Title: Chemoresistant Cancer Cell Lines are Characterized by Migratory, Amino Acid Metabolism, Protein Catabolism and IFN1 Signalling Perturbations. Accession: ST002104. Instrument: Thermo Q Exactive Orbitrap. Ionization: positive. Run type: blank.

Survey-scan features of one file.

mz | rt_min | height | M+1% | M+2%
123.0442 | 27.01 | 2.1e5 | - | -
108.9648 | 27.01 | 2.0e5 | - | -
291.1955 | 27.01 | 2.0e5 | - | -
347.1964 | 27.01 | 1.9e5 | - | -
346.2946 | 27.01 | 1.9e5 | - | -
686.5699 | 27.01 | 1.7e5 | - | -
621.3187 | 27.01 | 1.7e5 | - | -
287.8138 | 27.01 | 1.7e5 | - | -
295.2088 | 27.01 | 1.7e5 | - | -
209.1549 | 27.01 | 1.7e5 | - | -
190.1441 | 27.01 | 1.4e5 | - | -
125.0710 | 27.01 | 1.3e5 | - | -
103.9588 | 27.01 | 1.3e5 | - | -
415.2450 | 27.01 | 1.2e5 | - | -
276.8162 | 27.01 | 1.2e5 | - | -
243.1957 | 27.03 | 7.2e5 | - | -
312.8280 | 27.03 | 5.9e5 | - | -
196.8841 | 27.03 | 4.3e5 | - | -
213.9111 | 27.03 | 3.8e5 | - | -
361.1755 | 27.03 | 3.6e5 | - | -
88.0758 | 27.03 | 3.3e5 | - | -
364.8531 | 27.03 | 2.8e5 | - | -
270.9760 | 27.03 | 2.6e5 | - | -
246.2061 | 27.03 | 2.5e5 | - | -
169.8723 | 27.03 | 2.0e5 | - | -
295.2265 | 27.03 | 1.9e5 | - | -
242.7921 | 27.03 | 1.8e5 | - | -
344.1489 | 27.03 | 1.8e5 | - | -
419.7722 | 27.03 | 1.7e5 | - | -
382.7801 | 27.03 | 1.6e5 | - | -
147.0652 | 27.03 | 1.6e5 | - | -
138.0549 | 27.03 | 1.5e5 | - | -
89.0710 | 27.03 | 1.5e5 | - | -
182.9478 | 27.03 | 1.4e5 | - | -
357.2820 | 27.03 | 1.1e5 | - | -
178.0863 | 27.04 | 7.6e5 | 15 | 19
274.2374 | 27.04 | 5.9e5 | - | -
330.2636 | 27.04 | 5.5e5 | - | -
102.0551 | 27.04 | 5.3e5 | - | -
595.6403 | 27.04 | 4.7e5 | - | -
195.1016 | 27.04 | 4.4e5 | - | -
126.1027 | 27.04 | 4.3e5 | - | -
122.9804 | 27.04 | 3.6e5 | - | -
101.0711 | 27.04 | 3.5e5 | - | -
91.9382 | 27.04 | 3.3e5 | - | -
269.2111 | 27.04 | 3.2e5 | - | -
98.0714 | 27.04 | 3.1e5 | - | -
526.3732 | 27.04 | 2.4e5 | 90 | -
275.9203 | 27.04 | 2.4e5 | - | -
332.2796 | 27.04 | 2.4e5 | - | -
201.1487 | 27.04 | 2.3e5 | - | -
120.0656 | 27.04 | 2.2e5 | - | -
362.8549 | 27.04 | 2.1e5 | - | -
273.9230 | 27.04 | 2.1e5 | - | -
262.2376 | 27.04 | 2.1e5 | - | -
328.2118 | 27.04 | 1.9e5 | - | -
476.7124 | 27.04 | 1.9e5 | - | -
145.0495 | 27.04 | 1.8e5 | - | -
176.0918 | 27.04 | 1.8e5 | - | -
459.2716 | 27.04 | 1.7e5 | - | -
167.0339 | 27.04 | 1.6e5 | - | -
316.2474 | 27.04 | 1.5e5 | - | -
773.5021 | 27.04 | 1.5e5 | - | -
310.8299 | 27.06 | 1.2e6 | - | -
257.2108 | 27.06 | 8.7e5 | - | -
120.9822 | 27.06 | 8.0e5 | - | -
136.0758 | 27.06 | 6.3e5 | - | -
223.8955 | 27.06 | 5.3e5 | - | -
103.0868 | 27.06 | 5.1e5 | - | -
399.7629 | 27.06 | 4.6e5 | - | -
312.9866 | 27.06 | 4.4e5 | - | -
281.1285 | 27.06 | 2.9e5 | - | -
85.0761 | 27.06 | 2.3e5 | - | -
508.7057 | 27.06 | 2.0e5 | - | -
236.0065 | 27.06 | 2.0e5 | - | -
490.6933 | 27.06 | 2.0e5 | - | -
255.1952 | 27.06 | 1.9e5 | - | -
469.9389 | 27.06 | 1.8e5 | - | -
211.1699 | 27.06 | 1.8e5 | - | -
144.9660 | 27.06 | 1.6e5 | - | -
293.1751 | 27.06 | 1.5e5 | - | -
358.2946 | 27.06 | 1.4e5 | - | -
391.9596 | 27.07 | 1.1e6 | - | -
308.8318 | 27.07 | 1.0e6 | - | -
311.9451 | 27.07 | 6.0e5 | - | -
177.1277 | 27.07 | 4.4e5 | - | -
106.0864 | 27.07 | 4.1e5 | - | -
193.9881 | 27.07 | 3.8e5 | - | -
442.9699 | 27.07 | 3.7e5 | - | -
268.1907 | 27.07 | 3.6e5 | - | -
251.9777 | 27.07 | 3.4e5 | - | -
401.7606 | 27.07 | 3.4e5 | - | -
254.9387 | 27.07 | 3.3e5 | - | -
119.0816 | 27.07 | 3.1e5 | - | -
373.9463 | 27.07 | 3.0e5 | - | -
117.0659 | 27.07 | 2.7e5 | - | -
684.5707 | 27.07 | 2.7e5 | - | -
397.7638 | 27.07 | 2.6e5 | - | -
445.2877 | 27.07 | 2.6e5 | - | -
680.5730 | 27.07 | 2.6e5 | - | -
